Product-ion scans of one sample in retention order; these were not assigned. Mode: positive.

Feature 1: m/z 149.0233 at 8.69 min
strong (>30%): 80.945 97.925 98.961 116.974 149.025

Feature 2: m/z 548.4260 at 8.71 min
strong (>30%): 115.112 173.152 243.176
medium (5-30%): 101.097 117.091 174.162 175.132 212.171 214.156 231.195 232.203 233.173 241.195 248.242 249.201 269.715 270.221 272.706 365.292 429.283 542.387 542.879

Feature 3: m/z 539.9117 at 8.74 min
strong (>30%): 115.112 173.151
medium (5-30%): 81.031 89.016 99.077 145.125 175.139 184.894 185.130 227.169 231.196 271.269 274.879 292.231 352.809 391.274 422.788 485.334 498.281 536.456 537.392 538.369

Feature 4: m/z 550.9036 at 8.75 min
strong (>30%): 115.112 173.152 550.899
medium (5-30%): 101.093 117.093 174.156 175.135 185.136 214.157 231.191 233.174 241.195 243.178 249.208 272.196 289.239 298.739 307.247 330.241 366.291 542.389 548.466

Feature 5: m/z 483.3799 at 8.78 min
strong (>30%): 135.104 483.382
medium (5-30%): 83.082 89.064 119.084 141.092 191.901 197.155 202.998 217.119 268.213 306.267 310.834 348.108 388.891 409.833 443.757 449.302 461.217 464.467 481.265 481.364

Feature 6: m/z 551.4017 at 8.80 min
strong (>30%): 140.071 158.120 164.115 173.161 214.174 231.199 291.192 298.871 308.969 339.245 349.256 353.724 365.185 368.788 413.269 453.945 539.509 539.989 542.422 542.898 543.404 551.408

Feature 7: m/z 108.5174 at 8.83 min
strong (>30%): 106.020

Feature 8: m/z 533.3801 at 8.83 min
strong (>30%): 533.384
medium (5-30%): 81.031 141.160 143.099 144.107 168.107 206.891 209.110 226.954 262.250 295.082 297.282 299.311 325.916 380.132 394.056 418.804 421.869 495.402 513.403 514.665 524.835

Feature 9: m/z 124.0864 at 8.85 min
strong (>30%): 124.087
medium (5-30%): 100.111

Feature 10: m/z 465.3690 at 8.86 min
strong (>30%): 101.096 115.109 149.091 185.950 192.932 199.150 212.137 309.141 343.227 386.117 389.334 422.359 425.347 426.347 446.165 447.406 448.414 455.328 461.448 462.401 465.364
medium (5-30%): 207.014

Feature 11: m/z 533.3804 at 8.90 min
strong (>30%): 533.380
medium (5-30%): 86.097 90.975 123.085 123.113 169.091 184.889 190.118 191.125 201.861 229.163 250.250 259.130 280.261 280.294 296.275 365.201 384.735 511.036 530.918 531.356 531.400

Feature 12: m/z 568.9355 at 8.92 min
strong (>30%): 115.112 117.089 173.111 173.152 185.132 199.170 214.157 214.777 231.194 233.171 263.238 264.272 270.254 280.262 281.264 296.251 298.737 400.732 534.496 535.497 538.009 552.498

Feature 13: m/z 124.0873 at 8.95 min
strong (>30%): 124.087
medium (5-30%): 123.093 124.035 124.124

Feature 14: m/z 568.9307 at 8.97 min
strong (>30%): 115.078 115.110 117.090 159.137 167.103 231.194 233.174 250.858 264.249 270.219 277.185 279.167 314.274 339.290 405.314 417.471 446.320 487.329 505.461 521.706 549.465 566.500

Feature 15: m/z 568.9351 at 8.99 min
strong (>30%): 99.080 109.102 157.097 190.903 196.101 205.105 212.171 233.171 283.254 295.190 295.222 301.723 302.134 343.797 441.006 441.320 466.346 525.627 537.415 539.504 550.531 567.432

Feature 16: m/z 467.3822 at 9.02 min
strong (>30%): 465.371 467.381
medium (5-30%): 89.063 126.036 128.151 133.083 149.061 202.902 227.139 254.222 261.224 283.263 284.814 296.891 330.988 348.209 352.802 401.800 421.353 449.361 464.369 465.127

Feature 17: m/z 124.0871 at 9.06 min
strong (>30%): 124.087
medium (5-30%): 123.962 124.037
weak (<5%): 123.091 124.141

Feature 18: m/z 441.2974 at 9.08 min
strong (>30%): 441.302
medium (5-30%): 82.943 107.963 158.961 162.905 163.111 184.895 220.003 228.889 229.193 230.875 238.906 242.849 264.860 302.221 346.789 352.679 354.184 367.727 424.359 425.363 426.376

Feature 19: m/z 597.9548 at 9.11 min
strong (>30%): 98.071 107.070 115.111 171.847 173.153 174.147 175.135 175.157 177.125 187.096 214.160 233.171 265.223 270.216 272.203 278.712 282.228 290.863 298.736 307.243 366.741 527.369

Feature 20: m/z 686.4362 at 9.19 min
strong (>30%): 115.075 140.019 158.969 173.134 209.907 215.188 272.695 301.057 303.826 311.294 369.227 490.313 495.441 497.275 563.617 632.545 643.648 651.580 683.549 684.485 684.558 686.443

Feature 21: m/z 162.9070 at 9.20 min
strong (>30%): 124.073 148.083 162.904

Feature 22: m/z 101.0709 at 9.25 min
strong (>30%): 88.909 101.071
medium (5-30%): 83.823

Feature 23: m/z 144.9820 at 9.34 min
strong (>30%): 120.961 121.967 123.962 131.963 144.981
medium (5-30%): 123.982 135.966

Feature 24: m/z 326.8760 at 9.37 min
strong (>30%): 90.986 140.905 158.972 208.909 238.876 261.897 261.928 279.914 325.274
medium (5-30%): 136.116 246.126 284.910 306.132 308.833

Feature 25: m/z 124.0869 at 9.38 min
strong (>30%): 124.088
medium (5-30%): 107.060

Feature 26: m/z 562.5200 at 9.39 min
strong (>30%): 90.973 135.116 137.099 158.967 161.058 167.139 186.889 216.921 227.952 235.136 262.131 262.252 266.861 280.267 292.207 299.291 326.868 525.463 544.497 546.541 560.464 562.523

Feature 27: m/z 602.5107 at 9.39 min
strong (>30%): 602.513
medium (5-30%): 140.067 149.130 166.128 176.985 227.952 266.818 269.276 270.226 296.874 303.840 396.379 411.364 411.429 468.818 507.546 550.265 551.227 563.381 586.652 599.924 600.456

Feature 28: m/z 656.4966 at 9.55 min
strong (>30%): 115.109 117.089 120.994 173.155 185.113 231.194 241.200 301.230
medium (5-30%): 118.094 212.174 214.154 228.835 233.174 250.203 269.719 270.216 291.158 329.229 418.796 621.465 640.666 654.505

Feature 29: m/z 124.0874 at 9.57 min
strong (>30%): 124.087
medium (5-30%): 105.962

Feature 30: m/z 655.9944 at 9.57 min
strong (>30%): 81.037 100.081 101.096 117.092 152.114 173.158 175.131 185.127 212.174 214.155 231.193 232.200 291.222 301.216 301.713 352.906 360.260 424.337 453.298 485.277 596.555 653.510

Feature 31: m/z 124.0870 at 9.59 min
strong (>30%): 124.087
medium (5-30%): 82.914

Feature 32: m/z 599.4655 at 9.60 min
strong (>30%): 411.363
medium (5-30%): 81.069 97.099 157.112 183.136 190.801 213.803 216.786 225.127 289.982 317.168 327.224 329.803 351.295 371.224 412.362 413.367 420.364 430.768 510.739 536.655 597.474

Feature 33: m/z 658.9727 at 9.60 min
strong (>30%): 99.083 101.076 115.111 117.091 134.117 173.153 174.156 175.133 185.135 214.157 231.199 232.194 243.179 250.206 270.218 281.250 301.219 313.208 327.763 589.473 655.489 656.490

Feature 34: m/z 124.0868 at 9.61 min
strong (>30%): 124.088
medium (5-30%): 82.944 83.059 88.892 105.952

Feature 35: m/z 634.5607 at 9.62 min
strong (>30%): 213.184 227.202 241.211 255.232 269.243 272.022 283.274 332.813 375.761 398.344 535.393 634.560
medium (5-30%): 226.953 228.202 239.137 256.231 295.273 347.230 468.094 469.420 509.787 524.674

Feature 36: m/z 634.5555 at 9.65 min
strong (>30%): 158.962 168.035 205.193 227.202 255.232 255.266 269.246 272.862 281.246 282.251 350.218 439.308 616.489 632.448 634.565
medium (5-30%): 133.097 219.207 229.946 260.934 261.223 469.803 590.529

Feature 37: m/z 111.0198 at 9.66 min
strong (>30%): 99.511 100.018 100.507 108.520 109.514
medium (5-30%): 99.589 99.622 100.799 101.550

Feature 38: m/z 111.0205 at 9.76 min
strong (>30%): 99.968

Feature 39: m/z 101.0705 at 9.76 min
strong (>30%): 85.214 101.070

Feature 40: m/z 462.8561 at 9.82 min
strong (>30%): 82.993 90.971 127.149 132.989 158.962 162.913 173.959 181.193 184.886 200.952 203.948 226.951 256.917 264.857 295.950 297.882 316.821 377.945 420.237 447.397 460.785
medium (5-30%): 183.211

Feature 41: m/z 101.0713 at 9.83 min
strong (>30%): 101.071

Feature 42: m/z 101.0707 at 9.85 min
strong (>30%): 101.073
medium (5-30%): 89.100

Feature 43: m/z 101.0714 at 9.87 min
strong (>30%): 101.070
medium (5-30%): 101.150

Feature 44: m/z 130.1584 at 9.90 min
strong (>30%): 130.159
medium (5-30%): 88.002

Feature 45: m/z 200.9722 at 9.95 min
strong (>30%): 115.965 116.971 116.998 132.969 132.992 140.994 143.985 153.956 155.972 156.984 159.945 160.988 161.971 162.011 177.955 179.979 184.985 188.960 200.974
medium (5-30%): 161.935 177.991 182.958

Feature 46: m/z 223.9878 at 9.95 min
strong (>30%): 141.933 161.970 177.960 179.980 184.986 200.970
medium (5-30%): 89.943 95.088 132.976 140.993 143.962 152.919 155.977 157.963 159.011 159.968 171.975 182.961 183.992 201.994 204.926 218.892

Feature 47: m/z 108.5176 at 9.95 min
strong (>30%): 98.013
medium (5-30%): 74.939 89.963 90.949 91.000 95.985 97.012 100.013 100.036 106.014
weak (<5%): 80.936

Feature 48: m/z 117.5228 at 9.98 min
strong (>30%): 97.957 98.002 98.965 99.946 102.076 107.015 107.039 111.967 113.964 114.955 115.963
medium (5-30%): 100.041

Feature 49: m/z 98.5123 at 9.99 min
strong (>30%): 87.004 96.009
medium (5-30%): 88.006 88.022 90.947 97.009

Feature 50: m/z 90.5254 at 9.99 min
strong (>30%): 79.018 87.006 88.022
medium (5-30%): 77.998 87.022 88.004

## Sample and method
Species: Homo sapiens
Instrument: maXis
Run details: time: week 5.5; method: C18 positive ESI, maXis Q-TOF; treatment: common beauty products applied; clinical group: healthy; material: skin swab, Foot
Data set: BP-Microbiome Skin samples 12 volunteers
